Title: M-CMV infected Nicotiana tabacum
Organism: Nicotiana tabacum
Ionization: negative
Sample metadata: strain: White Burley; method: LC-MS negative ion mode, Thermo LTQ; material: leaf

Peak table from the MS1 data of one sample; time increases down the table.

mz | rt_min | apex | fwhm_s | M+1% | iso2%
324.4 | 5.68 | 1.3e3 | 4 | - | -
583.7 | 5.68 | 7.2e2 | 5 | - | -
407.7 | 5.68 | 4.8e3 | 7 | - | -
965.7 | 5.68 | 3.5e3 | 5 | - | -
788.8 | 5.68 | 3.4e3 | 4 | - | -
814.8 | 5.68 | 3.3e3 | 6 | - | -
323.4 | 5.68 | 3.1e3 | 4 | - | -
663.8 | 5.68 | 2.8e3 | 6 | - | -
703.7 | 5.68 | 2.7e3 | 4 | - | -
520.7 | 5.68 | 2.5e3 | 7 | - | -
653.9 | 5.68 | 2.5e3 | 7 | - | -
627.4 | 5.68 | 2.4e3 | 3 | - | -
730.0 | 5.68 | 2.4e3 | 3 | - | -
553.4 | 5.68 | 2.0e3 | 3 | - | -
737.8 | 5.68 | 1.9e3 | 9 | - | -
781.6 | 5.68 | 1.9e3 | 7 | - | -
981.9 | 5.68 | 1.5e3 | 7 | - | -
715.2 | 5.69 | 4.7e3 | 3 | - | -
921.5 | 5.69 | 4.5e3 | 3 | - | -
431.4 | 5.69 | 4.3e3 | 4 | - | -
969.6 | 5.69 | 2.7e3 | 5 | - | -
750.9 | 5.69 | 2.3e3 | 3 | - | -
692.6 | 5.69 | 1.7e3 | 4 | - | -
700.9 | 5.69 | 1.1e3 | 5 | - | -
970.0 | 5.70 | 4.4e3 | 5 | - | -
952.6 | 5.70 | 4.0e3 | 8 | - | -
934.8 | 5.70 | 3.3e3 | 3 | - | -
374.6 | 5.70 | 3.0e3 | 8 | - | -
803.3 | 5.70 | 2.9e3 | 3 | - | -
160.3 | 5.70 | 2.6e3 | 5 | - | -
837.5 | 5.70 | 2.5e3 | 3 | - | -
978.6 | 5.70 | 2.3e3 | 6 | - | -
870.7 | 5.70 | 2.2e3 | 7 | - | -
251.3 | 5.70 | 2.0e3 | 7 | - | -
946.3 | 5.70 | 1.6e3 | 3 | - | -
695.9 | 5.70 | 1.5e3 | 4 | - | -
779.8 | 5.70 | 1.3e3 | 4 | - | -
591.9 | 5.70 | 1.3e3 | 3 | - | -
529.6 | 5.70 | 8.5e2 | 3 | - | -
818.0 | 5.71 | 4.4e3 | 6 | - | -
428.8 | 5.71 | 3.2e3 | 3 | - | -
680.8 | 5.71 | 2.6e3 | 4 | - | -
971.8 | 5.71 | 2.6e3 | 6 | 98 | -
681.9 | 5.71 | 2.1e3 | 3 | - | -
150.1 | 5.71 | 1.9e3 | 6 | - | -
500.6 | 5.71 | 1.9e3 | 3 | - | -
174.1 | 5.71 | 1.8e3 | 3 | - | -
489.7 | 5.71 | 1.3e3 | 3 | - | -
793.7 | 5.71 | 5.0e3 | 2 | - | -
835.8 | 5.71 | 4.7e3 | 3 | - | -
795.6 | 5.71 | 3.7e3 | 6 | 52 | -
976.3 | 5.71 | 3.6e3 | 3 | - | -
691.0 | 5.71 | 3.3e3 | 3 | - | -
499.6 | 5.71 | 3.2e3 | 3 | - | -
688.7 | 5.71 | 2.6e3 | 3 | - | -
372.5 | 5.71 | 1.8e3 | 3 | - | -
365.4 | 5.71 | 1.6e3 | 3 | - | -
737.2 | 5.71 | 1.2e3 | 3 | - | -
767.8 | 5.71 | 1.1e3 | 3 | - | -
421.7 | 5.71 | 9.9e2 | 3 | - | -
886.5 | 5.72 | 5.8e3 | 10 | - | -
514.4 | 5.72 | 5.4e3 | 3 | - | -
655.8 | 5.72 | 3.3e3 | 6 | - | -
622.8 | 5.72 | 3.0e3 | 16 | - | -
809.0 | 5.72 | 2.9e3 | 3 | - | -
860.9 | 5.72 | 2.9e3 | 3 | - | -
788.1 | 5.72 | 2.4e3 | 6 | - | -
975.7 | 5.72 | 2.4e3 | 3 | - | -
225.2 | 5.72 | 2.2e3 | 11 | - | -
385.2 | 5.72 | 1.8e3 | 4 | - | -
903.9 | 5.72 | 1.8e3 | 7 | - | -
699.3 | 5.72 | 1.5e3 | 3 | - | -
802.2 | 5.72 | 1.5e3 | 3 | - | -
705.9 | 5.72 | 1.5e3 | 7 | - | -
96.0 | 5.72 | 9.7e2 | 4 | - | -
927.5 | 5.73 | 4.0e3 | 5 | - | -
909.5 | 5.73 | 3.8e3 | 3 | - | -
946.7 | 5.73 | 2.4e3 | 3 | - | -
997.7 | 5.73 | 1.1e3 | 3 | - | -
982.9 | 5.73 | 9.9e2 | 4 | - | -
515.4 | 5.73 | 3.9e3 | 3 | - | -
144.0 | 5.73 | 3.5e3 | 7 | - | -
805.2 | 5.73 | 2.7e3 | 6 | - | -
980.2 | 5.73 | 2.5e3 | 7 | - | -
671.9 | 5.73 | 2.4e3 | 3 | - | -
945.6 | 5.73 | 2.2e3 | 3 | - | -
739.8 | 5.73 | 2.1e3 | 5 | - | -
973.7 | 5.73 | 2.0e3 | 4 | - | -
85.0 | 5.73 | 1.8e3 | 24 | - | -
807.6 | 5.73 | 1.3e3 | 6 | - | -
741.7 | 5.73 | 1.1e3 | 3 | - | -
506.2 | 5.74 | 4.8e3 | 5 | - | -
656.7 | 5.74 | 2.3e3 | 3 | - | -
427.9 | 5.74 | 1.7e3 | 5 | - | -
383.8 | 5.75 | 3.6e3 | 2 | - | -
599.4 | 5.75 | 2.9e3 | 2 | - | -
973.1 | 5.75 | 2.8e3 | 4 | - | -
979.5 | 5.75 | 2.2e3 | 3 | - | -
209.2 | 5.75 | 1.3e3 | 6 | - | -
295.4 | 5.76 | 5.1e3 | 2 | - | -
308.5 | 5.76 | 4.7e3 | 3 | - | -
591.5 | 5.76 | 3.4e3 | 3 | - | -
264.4 | 5.76 | 2.9e3 | 7 | - | -
817.3 | 5.76 | 2.6e3 | 2 | - | -
120.0 | 5.76 | 1.5e3 | 9 | - | -
244.2 | 5.76 | 1.4e3 | 5 | - | -
364.4 | 5.76 | 4.5e3 | 3 | - | -
967.6 | 5.76 | 3.4e3 | 5 | - | -
725.7 | 5.76 | 1.9e3 | 6 | - | -
876.7 | 5.77 | 4.9e3 | 5 | - | -
723.5 | 5.77 | 3.2e3 | 3 | 63 | -
368.3 | 5.77 | 2.5e3 | 2 | - | -
437.5 | 5.77 | 2.5e3 | 6 | - | -
363.6 | 5.77 | 1.8e3 | 3 | - | -
989.8 | 5.77 | 1.6e3 | 7 | - | -
929.6 | 5.77 | 1.5e3 | 3 | - | -
703.5 | 5.78 | 5.4e3 | 4 | - | -
387.5 | 5.78 | 3.6e3 | 2 | - | -
389.4 | 5.78 | 3.4e3 | 4 | - | -
294.4 | 5.78 | 2.6e3 | 3 | - | -
226.3 | 5.78 | 2.6e3 | 6 | - | -
781.7 | 5.78 | 2.5e3 | 3 | - | -
708.3 | 5.78 | 2.3e3 | 6 | - | -
952.4 | 5.78 | 2.2e3 | 6 | - | -
197.3 | 5.78 | 2.2e3 | 3 | - | -
947.6 | 5.78 | 2.1e3 | 3 | - | -
691.7 | 5.78 | 1.9e3 | 2 | - | -
615.7 | 5.78 | 1.6e3 | 2 | - | -
551.6 | 5.78 | 1.2e3 | 3 | - | -
602.4 | 5.78 | 3.6e3 | 4 | - | -
485.2 | 5.78 | 3.3e3 | 2 | - | -
388.3 | 5.78 | 2.7e3 | 3 | - | -
972.2 | 5.78 | 2.5e3 | 3 | - | -
753.5 | 5.78 | 1.9e3 | 2 | - | -
544.3 | 5.79 | 4.3e3 | 2 | - | -
763.7 | 5.79 | 4.0e3 | 9 | - | -
801.8 | 5.79 | 3.7e3 | 5 | - | -
545.5 | 5.79 | 3.4e3 | 2 | - | -
424.6 | 5.79 | 3.4e3 | 3 | - | -
853.9 | 5.79 | 3.1e3 | 2 | - | -
434.4 | 5.79 | 2.3e3 | 3 | - | -
684.6 | 5.79 | 2.0e3 | 3 | - | -
193.2 | 5.79 | 1.7e3 | 4 | - | -
465.5 | 5.79 | 1.6e3 | 6 | - | -
270.4 | 5.79 | 1.5e3 | 4 | - | -
323.4 | 5.79 | 1.1e3 | 3 | - | -
277.4 | 5.80 | 4.6e3 | 3 | - | -
484.7 | 5.80 | 4.4e3 | 3 | - | -
425.7 | 5.80 | 3.5e3 | 6 | - | -
257.4 | 5.80 | 3.4e3 | 2 | - | -
848.7 | 5.80 | 3.0e3 | 6 | - | -
757.5 | 5.80 | 2.8e3 | 4 | - | -
956.9 | 5.80 | 2.7e3 | 3 | - | -
175.2 | 5.80 | 2.7e3 | 6 | - | -
478.7 | 5.80 | 2.2e3 | 3 | - | -
657.7 | 5.80 | 1.8e3 | 12 | - | -
599.0 | 5.80 | 1.6e3 | 4 | - | -
463.3 | 5.80 | 1.6e3 | 4 | - | -
608.6 | 5.80 | 1.2e3 | 6 | - | -
687.7 | 5.80 | 5.1e3 | 3 | - | -
615.4 | 5.80 | 4.9e3 | 2 | 46 | -
381.2 | 5.80 | 4.8e3 | 3 | - | -
728.8 | 5.80 | 3.8e3 | 4 | - | -
668.8 | 5.80 | 3.5e3 | 3 | - | -
779.6 | 5.80 | 3.0e3 | 3 | - | -
623.3 | 5.80 | 2.5e3 | 3 | - | -
371.4 | 5.80 | 2.5e3 | 4 | - | -
614.5 | 5.80 | 2.1e3 | 4 | - | -
597.7 | 5.80 | 1.7e3 | 3 | - | -
945.7 | 5.80 | 1.7e3 | 4 | - | -
899.0 | 5.80 | 1.1e3 | 5 | - | -
686.8 | 5.81 | 5.5e3 | 8 | - | -
109.0 | 5.81 | 4.7e3 | 38 | - | -
367.5 | 5.81 | 4.1e3 | 5 | - | -
723.1 | 5.81 | 3.0e3 | 3 | - | -
335.5 | 5.81 | 3.0e3 | 4 | - | -
623.8 | 5.81 | 3.0e3 | 2 | - | -
547.6 | 5.81 | 2.6e3 | 5 | - | -
451.5 | 5.81 | 2.5e3 | 2 | - | -
426.1 | 5.81 | 2.4e3 | 4 | - | -
563.7 | 5.81 | 2.3e3 | 4 | - | -
905.5 | 5.81 | 2.3e3 | 4 | - | -
932.7 | 5.81 | 2.1e3 | 3 | - | -
632.6 | 5.81 | 1.5e3 | 3 | - | -
489.3 | 5.81 | 1.3e3 | 10 | - | -
243.2 | 5.82 | 5.7e3 | 2 | - | -
653.6 | 5.82 | 5.5e3 | 3 | - | -
705.4 | 5.82 | 5.4e3 | 3 | - | -
652.8 | 5.82 | 4.7e3 | 6 | - | -
343.5 | 5.82 | 4.3e3 | 3 | - | -
441.1 | 5.82 | 2.9e3 | 4 | - | -
586.3 | 5.82 | 2.8e3 | 2 | - | -
670.6 | 5.82 | 2.8e3 | 5 | - | -
132.1 | 5.82 | 2.4e3 | 7 | - | -
412.8 | 5.82 | 2.3e3 | 2 | - | -
701.8 | 5.83 | 4.7e3 | 4 | - | -
507.6 | 5.83 | 4.5e3 | 7 | - | -
811.0 | 5.83 | 3.7e3 | 3 | - | -
422.9 | 5.83 | 3.6e3 | 4 | - | -
903.3 | 5.83 | 3.2e3 | 3 | - | -
414.4 | 5.83 | 3.2e3 | 3 | - | -
778.8 | 5.83 | 3.0e3 | 3 | - | -
215.2 | 5.83 | 2.8e3 | 6 | - | -
265.4 | 5.83 | 2.6e3 | 3 | - | -
587.4 | 5.83 | 2.2e3 | 4 | - | -
944.7 | 5.83 | 2.0e3 | 1 | - | -
902.2 | 5.83 | 1.7e3 | 4 | - | -
415.4 | 5.83 | 5.6e3 | 3 | - | -
749.4 | 5.83 | 5.3e3 | 6 | - | -
675.3 | 5.83 | 4.8e3 | 3 | - | -
889.0 | 5.83 | 3.3e3 | 4 | - | -
783.5 | 5.83 | 2.9e3 | 4 | - | -
692.4 | 5.83 | 2.7e3 | 2 | - | -
235.4 | 5.83 | 2.4e3 | 3 | - | -
611.8 | 5.83 | 2.2e3 | 3 | - | -
547.0 | 5.83 | 2.1e3 | 4 | - | -
574.4 | 5.83 | 1.6e3 | 4 | - | -
330.3 | 5.84 | 3.0e3 | 13 | - | -
609.6 | 5.84 | 2.6e3 | 4 | - | -
847.7 | 5.85 | 5.4e3 | 2 | 74 | -
667.0 | 5.85 | 5.4e3 | 3 | - | -
122.4 | 5.85 | 5.2e3 | 2 | - | -
537.5 | 5.85 | 4.2e3 | 13 | - | -
613.3 | 5.85 | 3.9e3 | 3 | - | -
794.7 | 5.85 | 2.9e3 | 9 | - | -
365.7 | 5.85 | 2.9e3 | 4 | - | -
497.5 | 5.85 | 2.6e3 | 2 | - | -
271.2 | 5.85 | 2.5e3 | 2 | - | -
486.3 | 5.85 | 2.5e3 | 2 | - | -
817.7 | 5.85 | 2.5e3 | 6 | - | -
771.5 | 5.85 | 2.4e3 | 3 | - | -
841.9 | 5.85 | 2.3e3 | 4 | - | -
912.4 | 5.85 | 1.7e3 | 6 | - | -
287.7 | 5.85 | 1.6e3 | 3 | - | -
812.6 | 5.85 | 1.4e3 | 5 | - | -
879.9 | 5.85 | 1.2e3 | 3 | - | -
781.4 | 5.85 | 5.0e3 | 5 | 67 | -
673.0 | 5.85 | 4.4e3 | 3 | - | -
750.4 | 5.85 | 4.4e3 | 1 | - | -
827.6 | 5.85 | 4.4e3 | 3 | - | -
673.7 | 5.85 | 4.2e3 | 15 | - | -
691.3 | 5.85 | 4.1e3 | 4 | - | -
784.5 | 5.85 | 3.4e3 | 4 | - | -
711.6 | 5.85 | 3.2e3 | 19 | - | -
928.8 | 5.85 | 2.2e3 | 5 | - | -
361.6 | 5.85 | 1.8e3 | 8 | - | -
727.0 | 5.85 | 1.7e3 | 5 | - | -
727.9 | 5.85 | 1.4e3 | 4 | - | -
700.6 | 5.86 | 2.5e3 | 3 | - | -
387.2 | 5.86 | 2.4e3 | 7 | - | -
191.3 | 5.86 | 2.4e3 | 1 | - | -
957.6 | 5.86 | 1.2e3 | 3 | - | -
985.9 | 5.86 | 7.8e2 | 3 | - | -
768.3 | 5.87 | 3.1e3 | 5 | - | -
538.6 | 5.87 | 1.9e3 | 2 | - | -
390.4 | 5.87 | 1.8e3 | 4 | - | -
864.4 | 5.87 | 1.8e3 | 3 | - | -
156.2 | 5.87 | 1.6e3 | 5 | - | -
180.1 | 5.88 | 5.1e3 | 31 | - | -
374.6 | 5.88 | 4.5e3 | 3 | - | -
842.7 | 5.88 | 4.0e3 | 3 | - | -
668.3 | 5.88 | 2.8e3 | 4 | - | -
665.9 | 5.88 | 2.3e3 | 3 | - | -
309.5 | 5.88 | 2.0e3 | 10 | - | -
478.6 | 5.88 | 1.9e3 | 7 | - | -
929.6 | 5.88 | 1.3e3 | 3 | - | -
550.8 | 5.88 | 1.1e3 | 3 | - | -
704.9 | 5.88 | 3.4e3 | 3 | - | -
408.0 | 5.88 | 2.6e3 | 2 | - | -
664.9 | 5.88 | 1.9e3 | 8 | - | -
457.5 | 5.88 | 1.4e3 | 3 | - | -
741.3 | 5.88 | 1.4e3 | 4 | - | -
633.1 | 5.88 | 1.2e3 | 4 | - | -
370.5 | 5.88 | 9.4e2 | 6 | - | -
894.2 | 5.88 | 9.1e2 | 4 | - | -
589.8 | 5.88 | 8.1e2 | 3 | - | -
805.0 | 5.89 | 4.7e3 | 7 | 82 | -
389.2 | 5.89 | 4.2e3 | 3 | - | -
675.8 | 5.89 | 2.8e3 | 6 | 33 | -
974.0 | 5.89 | 1.7e3 | 5 | - | -
782.8 | 5.89 | 1.6e3 | 4 | - | -
706.7 | 5.89 | 1.5e3 | 8 | - | -
521.6 | 5.89 | 1.5e3 | 4 | - | -
110.0 | 5.89 | 1.2e3 | 5 | - | -
826.7 | 5.89 | 1.2e3 | 4 | - | -
211.2 | 5.89 | 1.2e3 | 6 | - | -
721.7 | 5.90 | 5.8e3 | 6 | 58 | -
325.4 | 5.90 | 4.3e3 | 2 | - | -
803.5 | 5.90 | 2.9e3 | 6 | - | -
141.0 | 5.90 | 2.8e3 | 9 | - | -
367.7 | 5.90 | 2.5e3 | 3 | - | -
666.2 | 5.90 | 2.3e3 | 7 | - | -
764.6 | 5.90 | 2.0e3 | 5 | - | -
578.0 | 5.90 | 1.4e3 | 3 | - | -
221.2 | 5.90 | 1.1e3 | 6 | - | -
588.8 | 5.90 | 1.0e3 | 6 | - | -
373.6 | 5.90 | 5.4e3 | 4 | - | -
855.6 | 5.90 | 5.2e3 | 2 | 70 | -
369.4 | 5.90 | 3.5e3 | 2 | - | -
686.6 | 5.90 | 3.3e3 | 6 | - | -
653.9 | 5.90 | 2.5e3 | 5 | - | -
928.6 | 5.90 | 2.4e3 | 3 | - | -
702.9 | 5.90 | 2.3e3 | 2 | - | -
201.2 | 5.90 | 2.2e3 | 3 | - | -
280.6 | 5.90 | 1.9e3 | 2 | - | -
597.5 | 5.90 | 1.9e3 | 13 | - | -
696.2 | 5.90 | 1.5e3 | 4 | - | -
755.5 | 5.90 | 1.5e3 | 3 | - | -
698.9 | 5.90 | 1.4e3 | 6 | - | -
462.7 | 5.90 | 1.4e3 | 10 | - | -
551.6 | 5.90 | 1.4e3 | 4 | - | -
693.3 | 5.90 | 1.3e3 | 4 | - | -
263.4 | 5.90 | 1.1e3 | 5 | - | -
210.1 | 5.90 | 1.0e3 | 5 | - | -
195.2 | 5.90 | 7.7e2 | 4 | - | -
460.6 | 5.91 | 4.9e3 | 7 | - | -
227.3 | 5.91 | 4.4e3 | 22 | - | -
327.4 | 5.91 | 3.3e3 | 3 | - | -
827.7 | 5.91 | 2.7e3 | 6 | - | -
90.1 | 5.91 | 2.1e3 | 9 | - | -
545.7 | 5.91 | 2.0e3 | 8 | - | -
684.8 | 5.91 | 2.0e3 | 8 | - | -
412.3 | 5.91 | 2.0e3 | 4 | - | -
267.4 | 5.91 | 1.8e3 | 6 | - | -
134.3 | 5.92 | 4.5e3 | 6 | - | -
253.4 | 5.92 | 3.7e3 | 11 | - | -
842.2 | 5.92 | 2.9e3 | 3 | - | -
507.9 | 5.92 | 2.8e3 | 3 | - | -
189.1 | 5.92 | 2.7e3 | 6 | - | -
843.8 | 5.92 | 2.5e3 | 7 | - | -
465.7 | 5.92 | 2.3e3 | 5 | - | -
464.7 | 5.92 | 2.3e3 | 4 | - | -
679.6 | 5.92 | 2.1e3 | 6 | 62 | -
672.6 | 5.92 | 2.0e3 | 4 | - | -
474.5 | 5.92 | 2.0e3 | 4 | - | -
845.5 | 5.92 | 2.0e3 | 7 | - | -
278.5 | 5.92 | 1.9e3 | 3 | - | -
449.5 | 5.92 | 1.6e3 | 13 | - | -
341.4 | 5.92 | 1.6e3 | 5 | - | -
851.2 | 5.92 | 9.5e2 | 3 | - | -
142.0 | 5.92 | 7.9e2 | 4 | - | -
829.2 | 5.93 | 4.3e3 | 4 | - | -
555.4 | 5.93 | 4.3e3 | 4 | - | -
767.4 | 5.93 | 4.0e3 | 4 | - | -
339.5 | 5.93 | 3.9e3 | 4 | - | -
810.6 | 5.93 | 3.6e3 | 7 | 52 | -
463.5 | 5.93 | 2.8e3 | 5 | - | -
338.6 | 5.93 | 2.5e3 | 5 | - | -
943.6 | 5.93 | 2.1e3 | 9 | - | -
699.5 | 5.93 | 2.0e3 | 8 | - | -
323.4 | 5.93 | 1.5e3 | 4 | - | -
683.2 | 5.93 | 1.5e3 | 4 | - | -
623.8 | 5.93 | 1.0e3 | 5 | - | -
279.4 | 5.93 | 4.4e3 | 5 | - | -
956.8 | 5.93 | 3.1e3 | 9 | - | -
413.6 | 5.93 | 2.9e3 | 4 | - | -
474.8 | 5.93 | 2.8e3 | 8 | - | -
398.2 | 5.93 | 2.5e3 | 2 | - | -
802.7 | 5.93 | 2.0e3 | 3 | - | -
931.6 | 5.93 | 1.9e3 | 5 | 76 | -
528.5 | 5.93 | 1.9e3 | 4 | - | -
438.5 | 5.93 | 1.8e3 | 6 | - | -
290.3 | 5.93 | 1.6e3 | 3 | - | -
771.7 | 5.93 | 1.5e3 | 6 | - | -
435.5 | 5.93 | 1.4e3 | 5 | - | -
739.6 | 5.93 | 1.2e3 | 3 | - | -
244.2 | 5.93 | 1.2e3 | 5 | - | -
207.2 | 5.93 | 9.7e2 | 4 | - | -
886.6 | 5.94 | 5.7e3 | 3 | - | -
397.4 | 5.94 | 5.3e3 | 4 | - | -
134.1 | 5.94 | 4.0e3 | 16 | - | -
662.8 | 5.94 | 3.2e3 | 14 | - | -
496.5 | 5.94 | 2.6e3 | 4 | - | -
842.6 | 5.94 | 2.5e3 | 2 | - | -
461.6 | 5.94 | 2.4e3 | 20 | - | -
188.2 | 5.94 | 2.3e3 | 3 | - | -
796.7 | 5.94 | 2.0e3 | 10 | - | -
726.7 | 5.94 | 2.0e3 | 6 | - | -
804.6 | 5.94 | 1.6e3 | 4 | - | -
865.2 | 5.94 | 1.5e3 | 2 | - | -
947.5 | 5.94 | 1.3e3 | 3 | - | -
678.9 | 5.94 | 1.2e3 | 3 | - | -
494.5 | 5.95 | 4.0e3 | 3 | - | -
855.9 | 5.95 | 2.8e3 | 2 | - | -
859.3 | 5.95 | 2.5e3 | 5 | - | -
864.5 | 5.95 | 1.6e3 | 6 | - | -
209.1 | 5.95 | 9.8e2 | 3 | - | -
777.6 | 5.96 | 4.8e3 | 17 | 68 | -
596.5 | 5.96 | 2.4e3 | 7 | - | -
495.5 | 5.96 | 2.3e3 | 8 | - | -
703.7 | 5.96 | 1.8e3 | 4 | - | -
689.7 | 5.96 | 1.8e3 | 7 | - | -
705.5 | 5.96 | 1.8e3 | 5 | - | -
139.1 | 5.96 | 1.6e3 | 12 | - | -
904.7 | 5.96 | 1.2e3 | 3 | - | -
929.6 | 5.96 | 1.0e3 | 2 | - | -
303.3 | 5.96 | 8.9e2 | 4 | - | -
667.9 | 5.96 | 3.2e3 | 4 | - | -
537.0 | 5.96 | 2.7e3 | 5 | - | -
816.0 | 5.96 | 1.8e3 | 5 | - | -
